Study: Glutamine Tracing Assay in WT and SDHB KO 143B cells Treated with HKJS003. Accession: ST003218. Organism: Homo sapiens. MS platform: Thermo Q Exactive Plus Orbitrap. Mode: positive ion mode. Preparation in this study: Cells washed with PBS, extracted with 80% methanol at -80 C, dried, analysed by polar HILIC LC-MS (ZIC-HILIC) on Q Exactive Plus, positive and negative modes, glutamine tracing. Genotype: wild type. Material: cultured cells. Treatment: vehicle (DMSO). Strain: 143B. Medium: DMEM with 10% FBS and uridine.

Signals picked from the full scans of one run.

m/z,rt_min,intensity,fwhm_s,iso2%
97.992,8.68,9.7e4,20,-
269.248,8.68,8.8e4,6,-
105.065,8.70,1.8e5,11,-
144.102,8.70,7.7e4,14,-
119.086,8.70,6.5e4,16,-
104.056,8.73,3.4e5,13,-
137.071,8.73,2.3e5,11,-
403.133,8.73,2.2e5,7,-
129.085,8.73,1.6e5,11,-
82.052,8.73,1.5e5,14,-
252.108,8.73,1.4e5,8,-
254.019,8.73,1.1e5,7,-
513.139,8.75,3.7e5,7,-
175.084,8.75,3.5e5,14,-
340.028,8.75,2.8e5,7,-
263.049,8.75,2.0e5,10,-
518.156,8.75,1.9e5,7,-
118.089,8.75,1.3e5,27,-
363.061,8.75,1.2e5,8,-
172.170,8.75,1.1e5,21,-
192.175,8.75,1.0e5,20,-
140.986,8.75,9.2e4,23,-
239.149,8.75,9.1e4,23,-
421.111,8.77,3.6e5,7,-
363.188,8.77,1.1e5,21,-
184.089,8.80,2.7e5,8,-
184.053,8.80,2.6e5,17,-
184.117,8.80,1.7e5,17,-
284.033,8.80,1.4e5,21,-
184.029,8.80,1.3e5,18,-
443.135,8.80,1.2e5,16,-
150.092,8.80,1.1e5,11,-
105.045,8.80,9.4e4,41,-
491.157,8.82,1.4e5,13,-
211.200,8.82,1.2e5,10,-
427.232,8.82,8.6e4,13,-
155.129,8.84,3.1e5,10,-
156.042,8.84,2.4e5,14,-
87.100,8.84,1.8e5,11,-
218.150,8.84,1.3e5,20,-
339.108,8.87,3.2e5,10,-
297.589,8.87,2.1e5,11,-
592.162,8.87,1.9e5,10,-
395.599,8.87,1.8e5,14,-
386.113,8.87,1.5e5,9,-
733.272,8.89,2.8e5,6,-
286.591,8.89,2.7e5,16,-
138.058,8.89,2.0e5,16,-
91.784,8.89,1.8e5,13,-
449.088,8.89,1.7e5,14,-
390.103,8.89,9.4e4,10,-
184.106,8.91,3.4e5,11,-
469.657,8.91,3.0e5,9,-
578.228,8.91,2.8e5,10,-
179.126,8.91,2.0e5,33,-
135.042,8.91,1.9e5,9,-
396.098,8.91,1.8e5,11,-
139.055,8.91,1.8e5,13,-
134.045,8.91,1.7e5,14,-
405.096,8.94,2.4e5,14,-
336.140,8.94,1.3e5,11,-
286.238,8.94,1.3e5,14,-
184.040,8.96,3.6e5,11,-
304.187,8.96,3.0e5,10,-
265.080,8.96,2.0e5,13,-
141.114,8.96,8.9e4,10,-
71.073,8.96,5.1e4,6,-
467.065,8.99,1.9e5,14,-
400.147,8.99,1.7e5,9,-
228.037,9.03,1.1e5,7,-
813.135,9.03,9.6e4,22,-
172.112,9.03,6.3e4,29,-
98.985,9.06,3.0e5,10,-
350.327,9.06,7.2e4,24,-
255.232,9.06,6.6e4,10,-
150.078,9.06,6.3e4,152,-
186.196,9.06,4.9e4,58,-
180.138,9.06,4.9e4,13,-
263.050,9.08,1.5e5,17,-
97.041,9.08,8.5e4,11,-
482.406,9.08,5.6e4,45,-
74.092,9.08,5.6e4,35,-
216.015,9.10,1.4e5,10,-
289.144,9.10,1.4e5,20,-
340.028,9.10,1.2e5,20,-
588.076,9.10,1.1e5,14,-
91.054,9.10,8.0e4,13,-
264.054,9.10,7.1e4,11,-
122.085,9.10,6.8e4,46,-
244.191,9.10,6.5e4,26,-
325.043,9.10,5.2e4,14,-
123.092,9.10,5.0e4,30,-
791.155,9.13,3.5e5,16,24
132.077,9.13,3.4e5,11,-
290.021,9.13,1.2e5,11,-
213.040,9.13,1.2e5,9,-
251.127,9.13,1.1e5,14,-
130.154,9.13,1.1e5,21,-
616.046,9.13,1.0e5,10,-
423.079,9.13,9.5e4,7,-
